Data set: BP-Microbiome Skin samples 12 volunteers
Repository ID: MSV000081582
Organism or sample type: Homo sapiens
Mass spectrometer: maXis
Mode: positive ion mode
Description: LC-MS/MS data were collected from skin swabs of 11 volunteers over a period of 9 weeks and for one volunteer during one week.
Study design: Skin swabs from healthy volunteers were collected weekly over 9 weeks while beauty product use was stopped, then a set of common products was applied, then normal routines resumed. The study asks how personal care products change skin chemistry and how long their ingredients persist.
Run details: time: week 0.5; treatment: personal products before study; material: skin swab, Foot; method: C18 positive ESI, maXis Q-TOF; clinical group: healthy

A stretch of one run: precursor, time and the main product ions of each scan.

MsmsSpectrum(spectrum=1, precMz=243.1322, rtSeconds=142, mz=np.array([243.1304,235.8172,226.1495,225.1879,225.1163,210.1269,209.1109,209.0764,199.1929,198.1338,197.1667,197.1282,190.2170,187.9618,177.9810,175.9157,146.0943,141.0967,132.0997]), i=np.array([100.0,7.4,17.3,14.0,16.5,9.2,20.2,10.3,12.1,18.4,25.7,73.9,16.9,14.0,23.9,18.4,27.2,15.8,33.8]))

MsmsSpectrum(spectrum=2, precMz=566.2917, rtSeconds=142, mz=np.array([566.2855,563.1129,553.2545,536.1395,531.1339,520.2994,517.5054,514.2499,505.7783,503.1440,502.1768,501.1473,481.2522,461.2167,437.2567,429.0729,404.2336,403.3109,403.2349,355.0853,344.0725,311.0750,309.1391,285.1897,267.1249,259.0447,237.1286,225.0238,211.1165,201.1166,185.1055,173.0875,158.0829,86.0935]), i=np.array([100.0,17.8,18.3,21.2,17.3,16.8,28.9,17.8,12.5,12.0,28.4,23.1,21.6,19.2,17.8,18.8,21.2,12.5,56.2,16.3,29.3,16.8,24.0,25.5,25.0,26.9,34.1,19.7,21.2,22.6,8.2,23.6,28.4,18.3]))

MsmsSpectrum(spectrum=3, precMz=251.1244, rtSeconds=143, mz=np.array([245.8772,235.1175,233.1079,218.1085,217.1067,199.0974,193.0873,174.0800,173.0792,147.0690,129.0609,117.0836,85.0617,79.0428]), i=np.array([36.1,39.8,45.4,18.5,36.1,25.9,46.3,35.2,60.2,36.1,100.0,46.3,46.3,49.1]))

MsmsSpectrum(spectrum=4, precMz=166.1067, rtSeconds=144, mz=np.array([151.0933,148.9724,131.0821,131.0639]), i=np.array([100.0,10.7,27.8,25.4]))

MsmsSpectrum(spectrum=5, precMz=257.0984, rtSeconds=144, mz=np.array([257.0949,241.2081,239.1516,206.1003,197.1080,192.1823,181.0465,165.0847,163.0731,143.1085,133.0846,97.1047]), i=np.array([100.0,24.5,71.2,27.0,10.2,32.9,30.5,37.1,37.1,9.6,38.9,19.8]))

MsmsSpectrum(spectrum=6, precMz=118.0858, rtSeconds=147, mz=np.array([118.0866,99.0419]), i=np.array([100.0,12.2]))

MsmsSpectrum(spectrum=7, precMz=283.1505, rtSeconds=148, mz=np.array([283.1501,267.1703,265.1411,265.0494,264.8940,247.1319,243.1405,231.1362,228.9923,225.1460,225.0714,223.1163,206.0776,201.1278,187.1096,184.1250,183.0959,171.1444]), i=np.array([100.0,22.5,40.6,26.1,42.7,40.6,42.7,14.5,30.4,34.8,4.3,34.1,36.2,32.6,39.8,20.3,31.2,47.1]))

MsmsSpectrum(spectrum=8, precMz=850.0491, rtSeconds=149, mz=np.array([848.3181,809.0045,807.9939,769.2318,749.0755,736.0473,675.9969,675.9607,663.3622,577.2582,573.3436,567.0538,566.2635,565.0909,563.9573,549.1378,543.9838,524.0833,503.2642,477.9932,452.9543,400.0635,368.9204,357.0771,348.9719,346.1294,329.1089,319.9321,301.0899,269.1169,248.9196,241.1341,239.1071,224.9730,175.9789,168.0661]), i=np.array([55.8,26.5,100.0,38.1,50.4,71.7,37.2,36.3,36.3,28.3,37.2,39.8,50.4,39.8,44.2,31.9,39.8,59.3,47.8,45.1,32.7,38.1,47.8,33.6,28.3,24.8,25.7,40.7,30.1,48.7,37.2,37.2,36.3,56.6,45.1,48.7]))

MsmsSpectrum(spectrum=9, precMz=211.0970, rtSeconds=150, mz=np.array([195.1245,194.9703,192.9547,192.1217,190.0058,185.9855,180.0635,175.9314,175.1116,172.0193,156.9152,151.1104,149.0598,131.0821,120.0709,115.8692,107.0683,106.0341,105.0354]), i=np.array([100.0,32.8,5.2,36.2,36.2,44.8,65.5,56.1,37.1,48.3,63.8,47.4,66.4,12.1,32.8,27.6,45.7,44.0,44.0]))

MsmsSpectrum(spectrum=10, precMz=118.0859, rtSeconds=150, mz=np.array([118.0876,89.9521]), i=np.array([100.0,22.3]))

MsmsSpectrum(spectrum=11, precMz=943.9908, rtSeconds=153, mz=np.array([943.9974,939.9696,920.3983,883.1077,872.6176,854.5486,831.7194,770.8762,769.0338,759.4658,724.9633,703.9378,639.3000,610.1845,555.2062,546.1561,528.2287,526.0516,524.1520,495.8311,387.2610,382.0482,380.0846,373.1635,342.0916,339.8707,313.2070,290.8713,272.1093,259.0096,221.1077,140.0690,139.0381,123.0430,107.9630,99.8746]), i=np.array([100.0,18.4,19.1,16.0,16.8,16.8,19.1,15.2,16.4,16.4,14.5,18.8,14.8,18.8,16.4,18.4,19.9,14.5,14.5,16.8,16.4,15.6,14.8,14.5,18.0,17.2,21.5,27.7,21.1,18.0,21.1,23.4,22.7,13.3,23.0,19.9]))

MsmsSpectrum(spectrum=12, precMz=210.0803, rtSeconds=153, mz=np.array([192.0254,191.1807,185.9896,178.0632,175.0941,149.0648,109.0647]), i=np.array([89.5,85.0,82.1,71.6,64.2,92.5,100.0]))

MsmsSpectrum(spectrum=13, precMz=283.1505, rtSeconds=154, mz=np.array([283.1485,280.9988,265.1337,265.0690,260.0889,258.2487,252.1608,251.1674,251.1012,251.0760,233.0322,217.1263,189.1438,185.1191,167.1397,167.0678,166.0877,150.0592,128.0208,119.9360]), i=np.array([100.0,11.6,31.5,6.5,20.3,23.7,5.2,6.5,21.1,61.2,14.2,19.8,31.9,21.6,26.7,24.6,23.3,19.0,27.6,21.1]))

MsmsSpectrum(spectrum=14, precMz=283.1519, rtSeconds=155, mz=np.array([283.1504,266.1348,265.3311,265.1382,261.2635,260.9616,260.8460,260.0884,259.7587,258.9743,253.1055,252.1481,252.0881,251.0818,247.0102,246.1611,237.0521,231.1424,229.1339,219.1433,217.0969,181.1216,167.0677,159.0793,154.0523,152.0676,148.9434,121.0576,97.0597,84.0855]), i=np.array([100.0,14.3,11.9,16.0,7.0,16.4,11.1,20.5,8.2,13.9,14.8,5.3,25.4,27.1,16.4,11.1,20.1,21.3,26.2,16.8,17.6,13.9,19.3,13.5,5.3,13.9,10.2,19.3,16.4,10.2]))

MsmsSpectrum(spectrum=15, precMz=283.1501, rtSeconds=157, mz=np.array([283.1525,281.1353,267.1443,265.1432,247.2413,247.1726,237.1408,237.0887,219.1403,189.0890,173.1345,172.1028,163.0706,161.0933,151.1080,145.0509,141.1108,129.0891,115.0853,113.0639,99.1151]), i=np.array([100.0,5.5,10.8,13.4,14.0,16.6,9.3,12.2,12.5,7.3,12.0,5.2,9.6,15.5,6.7,12.5,9.9,15.7,6.4,18.9,13.7]))

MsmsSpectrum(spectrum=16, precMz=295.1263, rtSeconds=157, mz=np.array([295.1288,282.1762,279.1688,277.1066,261.0803,259.1662,259.1278,248.0766,237.1296,233.1322,217.1408,179.1072,158.9564,139.0520,117.0901,115.0341,96.9187]), i=np.array([100.0,20.6,18.0,37.6,11.3,23.7,33.5,6.2,30.9,42.8,27.3,30.4,27.3,21.7,24.7,27.3,24.7]))

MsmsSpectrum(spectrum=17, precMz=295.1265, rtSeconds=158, mz=np.array([295.1300,255.0511,246.9290,238.1062,236.1501,233.1142,232.0863,221.1165,215.0252,205.1399,181.1350,179.0727,167.1372,153.1260,132.0604,110.8742,97.0264,83.0225]), i=np.array([100.0,37.6,37.6,27.8,41.4,35.8,20.4,31.5,24.1,29.0,38.3,37.6,27.1,15.4,42.6,38.3,30.2,34.6]))

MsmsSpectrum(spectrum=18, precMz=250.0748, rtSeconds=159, mz=np.array([250.0784,237.0307,233.0504,232.1136,228.9835,215.1299,203.0581,197.1221,194.0444,193.0626,187.1152,185.0839,185.0352,162.0011,110.9768,109.0626,109.0294,107.0467,99.0043]), i=np.array([57.8,57.8,38.0,29.6,76.1,70.4,54.9,57.8,69.0,52.1,81.7,76.1,56.3,67.6,85.9,73.2,100.0,53.5,67.6]))

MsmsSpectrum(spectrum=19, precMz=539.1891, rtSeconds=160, mz=np.array([539.1855,511.8997,501.2465,498.5308,484.1701,467.8239,453.3526,441.0772,423.0576,407.1368,405.9944,394.8444,394.0429,391.1439,390.1458,377.1604,365.9865,363.0716,353.1776,332.1638,323.1534,305.1328,292.2700,284.1501,283.1424,281.1425,277.1222,257.1765,253.1373,238.0818,220.8655,205.0375,197.1250,185.1246,175.0336,129.1051]), i=np.array([100.0,22.5,29.8,35.8,14.6,27.1,4.0,25.8,23.2,27.1,25.2,24.5,31.1,25.2,37.7,35.1,27.1,15.2,39.1,23.8,16.6,28.5,15.2,24.5,22.5,32.4,33.8,22.5,21.2,23.2,23.8,37.1,19.2,29.2,39.7,41.1]))

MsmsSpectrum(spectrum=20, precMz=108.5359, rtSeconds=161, mz=np.array([98.5110]), i=np.array([100.0]))

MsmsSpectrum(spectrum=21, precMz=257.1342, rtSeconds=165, mz=np.array([257.1366,239.1449,239.1244,233.0714,221.0572,181.1535,181.0625,163.0679,151.0420,101.0741]), i=np.array([100.0,13.1,17.0,17.3,8.2,7.6,15.5,13.1,11.2,15.8]))

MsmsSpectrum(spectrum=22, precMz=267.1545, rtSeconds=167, mz=np.array([267.1537,251.1179,250.1759,250.1174,249.1601,249.1106,242.9807,233.1445,232.1045,231.0970,225.0924,221.1163,220.0949,219.0943,209.1138,206.0891,204.0794,203.0696,199.0722,198.0627,193.0874,190.0580,189.0918,187.0731,181.1242,181.0600,175.0730,173.0694,169.1012,167.1037,161.0637,159.1069,159.0768,157.0634,129.0711,125.8750]), i=np.array([82.1,15.6,12.9,54.6,16.4,100.0,16.4,16.6,14.0,16.4,18.7,13.7,15.6,17.4,27.4,12.4,14.2,12.1,14.2,21.6,13.7,12.9,15.8,21.9,15.6,15.3,13.5,17.7,13.5,17.7,14.5,15.0,26.7,26.9,12.1,14.0]))

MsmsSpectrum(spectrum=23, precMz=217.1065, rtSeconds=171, mz=np.array([217.1042,201.1082,199.0919,191.1119,183.0961,176.9799,173.0828,155.0780,155.0607,142.0499,139.1169,131.0890,113.0619,111.0501]), i=np.array([100.0,45.2,33.7,10.8,24.1,30.7,69.9,27.7,22.9,38.5,42.8,24.7,39.8,35.5]))

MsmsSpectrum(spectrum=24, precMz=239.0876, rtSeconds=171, mz=np.array([239.0862,237.2573,191.1037,187.0635,143.1063,95.0878,84.9372]), i=np.array([100.0,26.0,14.3,27.1,20.9,33.7,6.6]))

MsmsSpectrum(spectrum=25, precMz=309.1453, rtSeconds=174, mz=np.array([309.1445,307.1428,307.1115,305.6674,296.2697,293.0790,291.2746,290.9626,290.9049,290.6948,276.0552,275.1575,265.1723,257.0837,239.0696,237.0397,227.7636,223.0872,221.0632,220.0771,219.0225,206.9946,199.1226,194.1163,194.0443,192.0253,181.0492,173.1161,171.0169,165.0899,141.0446,139.0473,121.0400,101.0661]), i=np.array([100.0,54.2,32.2,19.5,6.4,5.5,14.8,10.6,11.0,10.2,19.1,13.1,15.3,26.3,22.0,16.5,14.8,20.8,22.5,21.6,23.7,20.3,17.8,16.1,19.1,18.6,22.5,27.5,11.9,16.9,16.5,18.2,18.6,14.0]))

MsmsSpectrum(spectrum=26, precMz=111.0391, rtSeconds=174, mz=np.array([100.0296,99.0118,98.8579,92.9845,74.9749]), i=np.array([49.6,100.0,13.2,45.0,37.2]))

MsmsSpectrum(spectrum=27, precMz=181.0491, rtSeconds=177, mz=np.array([181.0470,163.9984,159.9649,154.0571,145.9957,141.9565,139.9801,138.0551,124.0836,116.9330,108.0187]), i=np.array([100.0,32.7,27.9,24.2,44.2,64.8,32.1,43.6,46.7,7.9,25.5]))

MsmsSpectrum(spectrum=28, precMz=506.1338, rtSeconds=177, mz=np.array([506.1319,486.2931,477.1870,461.2120,454.7455,453.1021,445.1607,442.6895,413.0822,398.1926,372.1920,371.1994,365.0965,346.1033,331.0410,329.1231,323.0814,317.0602,314.1008,305.1565,294.0701,283.0750,273.0050,239.0455,235.0147,211.1625,210.1555,209.1797,192.1492,191.1449,181.0465,173.1291,163.0400,137.0979,135.0769,133.1024]), i=np.array([98.5,57.3,45.6,51.5,41.2,52.9,52.9,32.3,33.8,88.2,67.7,79.4,100.0,78.0,38.2,69.1,41.2,36.8,88.2,63.2,41.2,80.9,58.8,82.4,70.6,55.9,98.5,70.6,98.5,79.4,51.5,75.0,64.7,79.4,60.3,89.7]))

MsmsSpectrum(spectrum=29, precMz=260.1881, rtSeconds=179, mz=np.array([244.1780,242.1352,232.9986,227.1668,225.1450,225.1101,209.1509,209.0647,207.1367,207.1061,197.0074,193.0154,190.9606,189.0944,173.1082,167.1113,143.1072,125.0999,121.0990,95.0489]), i=np.array([23.0,37.2,38.1,100.0,37.2,36.3,14.2,17.7,97.4,39.8,38.9,35.4,37.2,24.8,62.8,26.5,38.1,44.2,53.1,24.8]))

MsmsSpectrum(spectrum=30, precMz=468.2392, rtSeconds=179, mz=np.array([466.2034,462.1090,461.0540,455.3434,454.4064,454.3381,453.9192,453.4179,453.3418,452.3577,435.3484,435.3167,434.1026,429.1054,414.1739,378.2725,370.2348,364.0451,353.9546,337.1126,336.2226,326.2982,319.0953,315.1552,293.2321,289.1571,275.0848,269.1331,253.0610,240.1287,235.1336,228.1777,215.0249,209.1557,182.1603,121.0728]), i=np.array([13.9,13.1,20.7,16.9,13.9,43.0,8.9,19.0,100.0,19.8,34.6,17.3,28.3,15.2,8.9,11.4,19.0,18.1,14.8,14.3,21.1,12.2,23.6,17.3,21.5,29.1,7.6,19.4,8.4,18.6,27.4,16.0,15.6,23.2,30.4,25.3]))
